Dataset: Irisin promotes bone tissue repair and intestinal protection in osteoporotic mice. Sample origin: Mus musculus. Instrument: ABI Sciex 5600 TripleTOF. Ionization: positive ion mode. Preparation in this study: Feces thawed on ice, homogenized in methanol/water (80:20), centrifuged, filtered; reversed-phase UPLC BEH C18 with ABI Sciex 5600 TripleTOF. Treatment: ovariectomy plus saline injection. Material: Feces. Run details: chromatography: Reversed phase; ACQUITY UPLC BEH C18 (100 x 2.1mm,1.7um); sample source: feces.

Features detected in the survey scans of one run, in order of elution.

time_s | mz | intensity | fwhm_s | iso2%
428 | 303.7008 | 1.3e6 | 8 | -
428 | 311.6870 | 9.0e5 | 6 | -
429 | 427.3570 | 5.2e6 | 8 | -
429 | 267.6470 | 1.1e6 | 12 | -
429 | 409.3465 | 6.3e6 | 8 | -
429 | 453.3185 | 1.8e6 | 5 | -
429 | 339.2895 | 1.1e6 | 8 | -
429 | 84.3966 | 1.1e6 | 74 | -
429 | 518.3216 | 9.6e5 | 10 | -
430 | 298.3469 | 1.6e6 | 6 | -
430 | 235.1454 | 1.3e6 | 6 | -
434 | 398.7620 | 2.4e6 | 130 | -
434 | 423.3257 | 1.9e6 | 8 | -
435 | 84.3966 | 1.1e6 | 6 | -
436 | 361.2222 | 2.4e6 | 11 | -
436 | 406.7481 | 1.6e6 | 123 | -
436 | 383.2039 | 1.2e6 | 13 | -
437 | 285.2789 | 1.8e6 | 7 | -
437 | 327.2352 | 9.2e5 | 13 | -
438 | 280.1626 | 9.2e5 | 49 | -
439 | 214.2165 | 9.0e5 | 8 | -
439 | 149.0234 | 5.8e6 | 44 | -
440 | 279.1592 | 5.0e6 | 41 | -
440 | 379.2843 | 1.5e6 | 6 | -
441 | 466.3302 | 2.1e6 | 7 | -
441 | 110.5219 | 1.7e6 | 23 | -
442 | 331.2843 | 1.0e6 | 27 | -
443 | 209.1247 | 1.1e6 | 10 | -
444 | 338.2689 | 1.0e6 | 10 | -
444 | 301.2525 | 1.2e6 | 7 | -
446 | 382.3317 | 9.9e5 | 6 | -
448 | 344.2796 | 2.6e6 | 9 | -
449 | 177.1638 | 2.4e6 | 20 | -
449 | 341.2840 | 1.9e6 | 6 | -
449 | 441.3364 | 7.1e6 | 6 | -
451 | 110.5219 | 1.4e6 | 10 | -
454 | 399.3261 | 3.2e6 | 7 | -
454 | 455.3155 | 3.4e6 | 6 | -
456 | 211.1404 | 2.6e6 | 9 | -
456 | 396.2197 | 2.2e6 | 8 | 51
456 | 247.2420 | 1.6e6 | 7 | -
457 | 480.3450 | 7.4e6 | 10 | 6
458 | 425.3416 | 5.4e6 | 9 | -
458 | 407.3311 | 1.3e6 | 7 | -
459 | 375.2895 | 2.9e6 | 8 | -
460 | 427.3573 | 9.6e6 | 7 | 4
460 | 409.3466 | 5.5e6 | 8 | -
460 | 303.7007 | 9.0e5 | 7 | -
461 | 452.3133 | 9.7e5 | 8 | -
461 | 110.5219 | 1.4e6 | 7 | -
463 | 243.2557 | 5.9e6 | 6 | -
463 | 485.5041 | 3.6e6 | 6 | -
466 | 353.2686 | 7.1e6 | 6 | -
466 | 102.5358 | 1.3e6 | 37 | -
466 | 389.3048 | 9.4e5 | 6 | -
466 | 371.2943 | 6.0e6 | 7 | -
468 | 100.1093 | 1.2e6 | 9 | -
470 | 110.5219 | 1.3e6 | 4 | -
471 | 223.9884 | 9.3e5 | 185 | -
472 | 309.2424 | 3.3e6 | 7 | -
472 | 277.2162 | 1.4e6 | 7 | -
472 | 110.5219 | 1.2e6 | 4 | -
473 | 327.2529 | 2.2e6 | 7 | -
473 | 281.2475 | 2.1e6 | 11 | -
473 | 399.2638 | 1.1e6 | 123 | -
473 | 210.1326 | 1.1e6 | 7 | -
474 | 382.4407 | 2.5e6 | 5 | -
474 | 441.2612 | 1.4e6 | 22 | -
476 | 110.5219 | 1.3e6 | 16 | -
477 | 84.2851 | 3.7e6 | 57 | -
477 | 450.3787 | 1.0e6 | 9 | -
477 | 265.6529 | 9.1e5 | 8 | -
478 | 455.3341 | 3.0e6 | 9 | -
479 | 236.1533 | 1.5e6 | 9 | -
479 | 506.3605 | 9.7e5 | 15 | -
479 | 423.3623 | 7.6e6 | 7 | 7
480 | 482.3242 | 7.4e6 | 9 | 4
481 | 425.2147 | 6.2e6 | 9 | 3
481 | 84.2851 | 4.1e6 | 7 | -
481 | 329.1596 | 2.8e6 | 10 | -
481 | 361.2220 | 1.4e6 | 14 | -
481 | 448.2903 | 1.3e6 | 11 | -
481 | 502.3377 | 1.0e6 | 11 | -
481 | 109.5218 | 9.5e5 | 116 | -
482 | 340.2847 | 1.4e6 | 10 | -
484 | 482.3605 | 4.7e6 | 18 | 4
488 | 425.3416 | 1.4e6 | 10 | -
491 | 417.3363 | 8.9e5 | 6 | -
492 | 439.3207 | 8.4e6 | 7 | -
492 | 457.3310 | 3.2e6 | 7 | -
492 | 177.1638 | 2.6e6 | 10 | -
494 | 280.2637 | 3.5e6 | 7 | -
495 | 110.5220 | 1.2e6 | 15 | -
496 | 317.2687 | 9.1e5 | 11 | -
500 | 407.3161 | 9.3e5 | 6 | -
501 | 439.3570 | 2.4e6 | 6 | -
501 | 379.2844 | 2.2e6 | 7 | -
501 | 455.3158 | 9.2e5 | 7 | -
504 | 279.2321 | 2.6e6 | 10 | -
507 | 313.2737 | 7.0e6 | 7 | -
507 | 281.2476 | 2.1e6 | 9 | -
507 | 374.2579 | 1.3e6 | 7 | -
507 | 427.3205 | 1.3e6 | 7 | -
507 | 90.0664 | 9.3e5 | 55 | -
507 | 337.2736 | 8.9e6 | 9 | -
507 | 245.2266 | 4.0e6 | 9 | -
507 | 382.2439 | 1.5e6 | 5 | -
507 | 383.2443 | 1.3e6 | 5 | -
508 | 217.6325 | 3.5e6 | 13 | -
508 | 226.6189 | 2.5e6 | 10 | -
508 | 205.1054 | 1.7e6 | 10 | -
508 | 247.1322 | 1.3e6 | 10 | -
508 | 197.1192 | 1.1e6 | 14 | -
508 | 227.6166 | 1.0e6 | 11 | -
509 | 225.6187 | 2.4e6 | 13 | -
510 | 466.3294 | 6.7e6 | 11 | 5
512 | 110.5219 | 1.0e6 | 7 | -
515 | 513.5353 | 1.9e6 | 7 | -
515 | 257.2714 | 3.6e6 | 7 | -
515 | 425.3417 | 1.3e6 | 9 | -
517 | 508.3761 | 2.7e6 | 24 | -
520 | 110.5220 | 1.0e6 | 8 | -
520 | 431.3520 | 1.0e6 | 6 | -
525 | 329.2475 | 2.1e6 | 8 | -
526 | 84.3966 | 2.2e6 | 83 | -
528 | 443.3517 | 1.9e6 | 10 | -
530 | 256.2633 | 6.1e6 | 9 | -
534 | 468.3451 | 9.5e5 | 14 | -
535 | 393.3516 | 1.6e6 | 12 | -
535 | 393.3365 | 9.6e5 | 11 | -
536 | 305.2475 | 5.1e6 | 7 | -
539 | 732.5539 | 1.1e6 | 128 | -
539 | 110.5220 | 1.0e6 | 15 | -
541 | 184.0737 | 1.2e6 | 165 | -
543 | 234.1318 | 9.6e5 | 12 | -
544 | 813.6830 | 1.5e6 | 144 | -
544 | 84.2851 | 5.6e6 | 90 | -
544 | 832.5842 | 3.0e6 | 107 | -
544 | 84.3966 | 2.5e6 | 40 | -
544 | 331.2843 | 2.5e6 | 14 | -
544 | 87.3997 | 2.0e6 | 94 | -
544 | 734.5689 | 2.0e6 | 98 | -
544 | 772.5847 | 1.8e6 | 101 | 29
544 | 337.1671 | 1.6e6 | 9 | 38
544 | 86.9518 | 1.6e6 | 100 | -
544 | 90.0664 | 1.3e6 | 45 | -
544 | 84.5090 | 1.2e6 | 101 | -
544 | 87.5112 | 9.9e5 | 35 | -
544 | 768.5886 | 9.4e5 | 93 | -
544 | 89.6185 | 9.0e5 | 34 | -
545 | 834.5997 | 7.0e6 | 110 | 26
545 | 281.2475 | 1.8e6 | 12 | -
547 | 459.3469 | 9.4e5 | 8 | -
552 | 110.5219 | 1.0e6 | 9 | -
553 | 270.2792 | 1.3e6 | 11 | -
557 | 226.6263 | 9.6e5 | 9 | -
557 | 248.1400 | 9.2e5 | 7 | -
558 | 357.3001 | 6.1e6 | 7 | -
558 | 339.2894 | 3.0e6 | 8 | -
558 | 265.2526 | 1.6e6 | 9 | -
563 | 193.1586 | 1.1e6 | 11 | -
564 | 217.1950 | 2.4e6 | 8 | -
564 | 189.1637 | 2.3e6 | 8 | -
564 | 177.1638 | 1.5e6 | 10 | -
564 | 203.1794 | 1.2e6 | 16 | -
567 | 569.4772 | 1.1e6 | 5 | -
567 | 296.2947 | 9.5e5 | 8 | -
568 | 271.2871 | 2.2e6 | 10 | -
570 | 385.3466 | 1.1e6 | 11 | -
572 | 383.3674 | 2.9e6 | 49 | -
573 | 110.5219 | 1.4e6 | 21 | -
574 | 112.5197 | 9.9e5 | 4 | -
576 | 445.3675 | 1.3e6 | 21 | -
577 | 112.5197 | 9.2e5 | 3 | -
578 | 384.3706 | 8.9e5 | 45 | -
580 | 245.1901 | 2.0e6 | 7 | -
580 | 112.5197 | 1.1e6 | 4 | -
580 | 99.5127 | 4.2e6 | 42 | -
580 | 139.9878 | 2.0e6 | 178 | -
580 | 522.5973 | 1.6e6 | 91 | -
580 | 100.5102 | 1.5e6 | 37 | -
580 | 186.9810 | 1.3e6 | 200 | -
581 | 113.0169 | 2.1e6 | 50 | -
581 | 101.1094 | 9.0e5 | 26 | -
582 | 111.5221 | 3.0e6 | 47 | -
583 | 184.9856 | 3.4e6 | 199 | -
583 | 90.5074 | 2.8e6 | 51 | -
583 | 156.9907 | 1.5e6 | 207 | -
583 | 100.0958 | 1.5e6 | 57 | -
583 | 131.5335 | 1.4e6 | 42 | -
584 | 110.5219 | 1.8e6 | 11 | -
587 | 307.2632 | 1.8e6 | 8 | -
587 | 91.5051 | 1.3e6 | 40 | -
588 | 112.5198 | 1.1e6 | 6 | -
591 | 780.5512 | 4.5e6 | 25 | -
591 | 270.2793 | 1.4e6 | 9 | -
591 | 804.5516 | 1.3e6 | 19 | -
600 | 83.0610 | 4.8e6 | 3 | -
600 | 113.0712 | 1.9e6 | 3 | -
600 | 101.0348 | 1.6e6 | 6 | -
